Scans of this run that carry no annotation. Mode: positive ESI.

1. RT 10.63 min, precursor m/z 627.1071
624.0356 100
625.0385 13
542.0096 10
623.0238 9
447.2944 5
621.4202 5
203.0930 5
438.2859 4
232.1143 4
541.0178 4
477.9984 4
117.0923 3
560.0245 3
478.9845 3

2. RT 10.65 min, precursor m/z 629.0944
629.0952 100
447.2966 3
505.3352 2
409.2701 2
331.2097 2
174.0708 2
496.3298 1
621.4252 1
203.0931 1
268.8757 1
389.2524 1
313.2036 1
232.1123 1
467.3022 1

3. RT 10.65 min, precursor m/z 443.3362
443.3353 100
441.3235 7
399.2385 6
389.1685 5

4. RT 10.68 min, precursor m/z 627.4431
624.0363 100
625.0399 22
542.0133 11
117.0918 10
232.1145 9
203.0945 8
409.2686 7
621.4148 7
174.0726 7
447.2903 6
560.0188 6
115.0758 6
204.0910 6
505.3350 6

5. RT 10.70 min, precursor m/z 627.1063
624.0356 100
625.0314 13
542.0150 11
623.0339 6
447.2943 4
203.0925 4
438.2896 4
563.3745 4
232.1145 4
560.0172 4
117.0938 4
622.0312 3
478.0024 3
389.2475 3

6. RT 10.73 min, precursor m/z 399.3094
399.3057 100
115.9638 16
397.2912 9

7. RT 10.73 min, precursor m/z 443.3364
443.3356 100
441.3099 4
343.1654 3

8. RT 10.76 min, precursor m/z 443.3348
443.3350 100
441.3195 10
399.2366 9

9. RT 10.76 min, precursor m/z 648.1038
337.1040 100
648.1040 78
338.1129 12
371.2427 4

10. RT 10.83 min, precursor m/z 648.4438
648.4405 100
337.1060 24
447.2893 4
338.1116 3
467.3127 2
233.1132 2
438.2890 2
505.3408 2
496.3253 2
389.2514 2
409.2689 2
175.0702 2
563.3833 2
621.4043 2

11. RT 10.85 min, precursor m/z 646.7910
337.1072 100
380.2478 47
467.3042 41
505.3415 35
438.2870 34
155.0788 32
389.2492 30
563.3804 29
447.2946 29
174.0741 27
409.2628 26
409.7713 24
438.7884 21
351.2278 20

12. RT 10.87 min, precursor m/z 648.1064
648.1077 100
337.1059 13
338.1088 3
447.2950 3
438.2901 3
496.3295 2
621.4195 2
261.1344 2
409.2679 2
117.0917 2
351.2238 2
389.2506 2
409.7668 2
563.3818 2

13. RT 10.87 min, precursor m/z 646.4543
337.1034 100
438.2917 90
505.3340 72
563.3758 62
409.2666 58
447.2948 56
621.4171 54
467.3107 46
496.3289 45
389.2544 41
174.0700 41
203.0965 38
155.0812 37
487.3352 37

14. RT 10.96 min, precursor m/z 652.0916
648.7773 100
648.4398 81
649.1104 64
337.1059 43
649.4425 26
649.7809 11
338.1075 9
648.0907 5
650.1089 4

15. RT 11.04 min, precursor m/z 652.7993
337.1049 100
338.1064 21
649.4402 20
649.1104 13
649.7776 11
117.0919 8
108.0869 6
157.1221 4
175.1297 4
337.0494 4
99.0823 4
81.0317 4
447.2906 4
563.3754 4

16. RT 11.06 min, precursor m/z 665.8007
380.2429 100
663.4611 90
496.3359 80
505.3279 80
467.3127 72
389.2538 70
438.2889 64
409.2730 48
261.1359 46
563.3837 45
447.2946 43
155.0753 39
351.2256 38
157.1220 35

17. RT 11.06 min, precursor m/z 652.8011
337.1051 100
338.1094 22
649.4440 16
117.0921 11
108.0861 10
99.0817 10
649.1203 8
115.0763 8
621.4160 8
233.1750 8
339.1160 6
175.1372 6
137.1067 6
447.2834 6

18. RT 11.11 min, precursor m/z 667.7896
667.7890 100
447.2935 3
380.2464 3
409.2656 2
621.4291 2
563.3773 2
505.3341 2
438.2886 2
313.1978 2
467.3079 2
409.7730 2
525.3517 1
438.7957 1
262.1317 1

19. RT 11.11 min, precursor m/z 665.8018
447.2953 100
505.3372 86
117.0909 83
563.3806 78
438.2913 76
389.2512 62
663.4730 61
496.3295 61
621.4189 59
525.3523 57
203.0938 54
467.8083 54
409.2660 53
380.2447 50

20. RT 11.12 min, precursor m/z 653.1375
337.1053 100
137.1069 15
108.0869 14
338.1110 14
447.2930 12
117.0918 11
563.3746 10
115.0753 10
505.3343 9
175.1337 9
621.4239 9
331.2130 7
233.1728 6
157.1234 5

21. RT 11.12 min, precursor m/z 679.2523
365.1364 100
337.1064 58
366.1416 26
338.1093 10
677.4053 9
270.8764 7
288.8800 6
290.8772 6
288.8492 4
365.0730 4

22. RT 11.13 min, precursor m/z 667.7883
667.7886 100
621.4206 4
438.2895 4
496.3277 3
389.2512 3
467.3131 3
380.2429 2
563.3785 2
505.3354 2
447.2953 2
409.2722 2
409.7701 2
371.2465 2
622.4182 2

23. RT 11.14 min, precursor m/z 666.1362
563.3787 100
447.2936 92
409.2638 87
438.2872 81
505.3391 63
117.0916 61
621.4169 60
389.2514 58
380.2482 56
496.3255 54
438.7928 40
663.4692 40
467.3097 39
174.0710 39

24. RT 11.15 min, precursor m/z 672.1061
668.4581 100
668.7957 81
668.1240 23
669.1277 23
286.8845 17
669.4374 14
268.8747 10
667.7785 9
447.2939 8
365.1503 7
621.4197 7
423.1925 6
233.1775 6
597.3156 6

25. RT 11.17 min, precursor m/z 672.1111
668.4607 100
668.7933 64
669.1211 29
668.1249 18
286.8856 10
667.7952 9
621.4231 8
423.1907 7
563.3767 7
668.8846 7
174.0710 7
307.1045 7
669.4478 6
203.0928 6

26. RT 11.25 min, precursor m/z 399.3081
399.3093 100
352.6783 10
133.9743 9
115.9647 7
397.2947 5
116.9715 5
117.9583 4
393.9730 4
331.9511 4

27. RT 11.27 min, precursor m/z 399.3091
399.3076 100
352.6814 21
115.9625 8
133.9737 7
397.2812 7
117.9594 6
149.9847 5
118.9667 5
397.3069 5
116.9723 5
353.1851 4

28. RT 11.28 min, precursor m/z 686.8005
686.8029 100
337.1078 8
679.4662 6
554.3655 5
115.0796 5
409.2706 4

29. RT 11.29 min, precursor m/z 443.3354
443.3352 100
352.6802 32
353.6759 14
353.1825 11
354.1759 5
264.1009 5
354.6780 4
441.3208 4
315.1022 4

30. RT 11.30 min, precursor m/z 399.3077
399.3097 100
352.6812 11
115.9639 10
397.2954 8
117.9577 7
116.9740 5
373.9671 4
248.0653 4

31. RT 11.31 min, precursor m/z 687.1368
687.1379 100
467.3123 5
447.2953 4
337.1098 4
389.2473 3
505.3242 3
679.4725 3
409.2657 3
175.1350 3
487.3249 2
380.7473 2
233.1785 2

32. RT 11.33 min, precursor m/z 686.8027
686.8021 100
679.4647 7
389.2561 5
337.1056 4
496.3377 4
641.9284 3
438.7836 3
621.4175 3
438.2858 3
448.3048 2
331.2099 2
157.1058 2
262.1365 2
525.3589 2

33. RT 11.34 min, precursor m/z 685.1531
438.2808 100
679.4594 83
409.2611 71
337.1071 66
496.3239 66
389.2493 64
621.4280 62
505.3297 56
447.2886 54
117.0929 49
338.1080 48
554.3763 42
380.2487 41
232.1091 38

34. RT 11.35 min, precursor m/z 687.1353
687.1357 100
409.2699 5
438.2864 4
447.2905 4
380.2437 4
467.3054 3
621.4184 3
563.3707 3
342.2234 2
437.2804 2
554.3687 2
505.3362 2
467.8164 2
389.2491 2

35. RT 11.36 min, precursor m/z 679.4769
365.1368 100
337.1053 45
366.1390 19
677.4072 17
409.2673 13
447.2907 12
467.3080 11
496.3267 11
186.1262 10
338.1102 10
438.7882 9
438.2846 9
467.8156 9
380.2494 8

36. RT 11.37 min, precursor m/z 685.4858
409.2657 100
467.3084 94
438.2893 90
505.3345 85
467.8127 84
496.3286 78
447.2905 70
621.4199 65
679.4630 61
438.7904 51
380.2470 49
622.4190 46
506.3318 43
351.2221 42

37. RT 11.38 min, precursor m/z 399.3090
399.3090 100
133.9734 11
116.9720 8
115.9603 5
136.9564 5
135.9707 4
185.9536 4

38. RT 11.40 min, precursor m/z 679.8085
365.1372 100
337.1064 40
438.2876 22
366.1395 17
467.3089 17
496.3296 15
447.2991 14
409.2652 14
389.2508 13
438.7894 9
371.2335 8
496.8387 8
525.8502 8
563.3781 8

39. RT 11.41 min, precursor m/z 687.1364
687.1373 100
447.2948 3
438.2858 3
409.2647 3
679.4631 3
380.2464 2
563.3721 2
496.3300 2
467.3088 2
505.3317 2
351.2240 2
389.2513 2
438.7923 2
621.4243 2

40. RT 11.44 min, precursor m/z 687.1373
687.1360 100
679.4619 4
409.2624 3
438.2877 3
563.3748 2
380.2486 2
447.2903 2
505.3416 2
496.3283 2
621.4223 2
525.3531 2
438.7897 2
467.3085 2
389.2500 2

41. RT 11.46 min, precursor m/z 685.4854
409.2686 100
380.2491 94
447.2937 84
467.3076 80
505.3315 77
389.2518 75
621.4172 67
438.2857 63
525.3509 61
563.3798 60
679.4607 59
175.1339 58
496.3312 56
409.7677 55

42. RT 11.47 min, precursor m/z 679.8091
365.1363 100
337.1016 51
409.2680 32
467.3077 29
438.2883 25
496.3303 21
389.2554 20
447.2902 20
366.1414 18
117.0927 17
338.1116 14
175.1330 13
505.3358 13
380.2489 12

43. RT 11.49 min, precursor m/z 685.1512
467.3112 100
438.2848 73
447.2928 65
409.2665 61
563.3781 59
380.2476 55
679.4571 54
525.3506 52
525.8514 50
505.3347 49
389.2526 48
621.4165 47
496.3315 42
186.1264 40

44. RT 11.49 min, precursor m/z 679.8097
365.1398 100
337.1062 46
438.2901 28
409.2702 25
447.2923 25
467.3047 25
505.3373 19
366.1393 17
380.2503 17
389.2516 16
496.3319 16
563.3757 15
467.8123 13
525.3513 13

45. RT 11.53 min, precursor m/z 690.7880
687.1372 100
687.4711 85
687.8043 48
688.1393 18
688.4724 8
686.8027 8

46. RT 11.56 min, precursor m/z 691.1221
687.4696 100
687.8060 74
688.1418 42
687.1357 16
688.4724 9
621.4201 3

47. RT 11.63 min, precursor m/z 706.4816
706.4824 100
365.1369 54
366.1415 10
467.3094 6
447.2950 4
215.1472 4
117.0894 3
409.2636 3
429.2854 3
621.4179 3
380.2501 2
496.8321 2
389.2519 2
247.8299 2

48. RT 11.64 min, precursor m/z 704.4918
365.1362 100
438.2900 24
366.1470 16
313.2012 9
467.3130 9
496.3247 8
621.4215 8
380.2452 8
157.1312 7
496.8300 7
524.3456 7
525.3468 6
380.7458 6
447.3019 6

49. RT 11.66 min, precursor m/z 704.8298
365.1366 100
409.2714 16
366.1375 15
467.3053 15
496.8330 15
525.3529 14
438.2805 11
679.4597 10
342.2220 10
117.0892 9
380.2437 9
621.4191 9
525.8492 8
429.2837 8

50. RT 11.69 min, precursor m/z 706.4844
706.4836 100
365.1369 26
366.1404 4
438.2910 4
409.2661 4
496.3259 3
467.3109 3
186.1244 3
389.2492 3
117.0924 3
467.8123 2
505.3411 2
380.2447 2
380.7467 2

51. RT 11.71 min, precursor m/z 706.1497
706.1492 100
365.1373 26
409.2685 5
366.1407 4
467.3116 4
447.2919 4
621.4164 4
438.2904 4
380.2443 3
554.3726 3
438.7886 3
679.4531 3
563.3793 3
467.8132 3

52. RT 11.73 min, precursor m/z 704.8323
365.1368 100
409.2698 36
438.2905 26
467.3114 24
621.4216 20
389.2531 19
366.1399 19
496.3292 18
380.2476 18
525.3476 17
563.3719 16
447.2921 15
505.3330 15
496.8321 14

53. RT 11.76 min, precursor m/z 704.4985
365.1382 100
438.2875 36
467.3131 32
525.3522 31
409.2720 30
380.2466 29
186.1250 28
679.4621 27
447.2938 26
467.8055 25
505.3374 25
351.2261 24
496.3300 24
621.4197 21

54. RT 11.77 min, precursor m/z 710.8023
707.1530 100
707.4884 49
365.1376 42
706.8226 22
707.8249 21
366.1407 13
706.4957 7
708.1586 6
710.8028 5
209.0347 4
251.0585 3
679.4549 3
447.3016 3
174.0733 3

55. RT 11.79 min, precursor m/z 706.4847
706.4844 100
365.1364 9
467.3111 4
409.2682 4
438.2902 3
496.3321 3
525.3439 2
447.2950 2
563.3724 2
389.2515 2
366.1379 2
679.4637 2
621.4238 2
157.1060 2

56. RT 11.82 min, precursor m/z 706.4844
706.4836 100
365.1371 9
467.3111 3
409.2683 3
679.4597 3
351.2237 3
438.2885 3
447.2973 2
438.7880 2
366.1404 2
525.3481 2
389.2502 2
496.3332 2
621.4164 2

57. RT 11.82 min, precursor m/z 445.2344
443.3350 100
445.2363 28
389.1729 8
315.0987 6
333.1048 5
389.1405 4
259.0419 3
399.2340 3

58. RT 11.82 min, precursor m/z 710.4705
706.8179 100
707.1527 66
707.4861 32
365.1366 24
706.4854 13
707.8167 9
366.1415 4
708.1556 3

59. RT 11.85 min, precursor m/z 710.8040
707.1538 100
707.4893 53
365.1367 39
706.8165 21
707.8265 17
366.1414 17
708.1606 4
679.4737 4
706.4892 3

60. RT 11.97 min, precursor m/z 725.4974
725.4983 100
467.3127 7
438.2841 6
505.3473 5
487.3320 4

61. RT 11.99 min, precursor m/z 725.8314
725.8312 100
467.3107 5
447.2888 3

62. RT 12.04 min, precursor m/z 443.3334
443.3344 100
390.1790 4
399.2381 4
389.1697 4

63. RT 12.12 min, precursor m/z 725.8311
725.8309 100
438.2886 2
563.3754 2
175.1315 1
409.2707 1
496.8240 1
190.8998 1
99.0793 1
525.8504 1
621.4135 1
337.1088 1
467.3038 1

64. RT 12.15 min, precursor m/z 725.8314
725.8313 100
496.3293 2
679.4499 1
447.2886 1
525.3470 1
467.3031 1
409.7716 1
438.2812 1
706.1490 1
707.1597 1
409.2639 1
706.8199 1
157.1043 1
117.0880 1

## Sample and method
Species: Homo sapiens
Instrument: maXis
Preparation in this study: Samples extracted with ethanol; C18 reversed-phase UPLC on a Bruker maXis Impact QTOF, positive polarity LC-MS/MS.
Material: skin swab
Clinical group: healthy late preterm infant
Method: C18 RP-UPLC maXis Impact positive mode
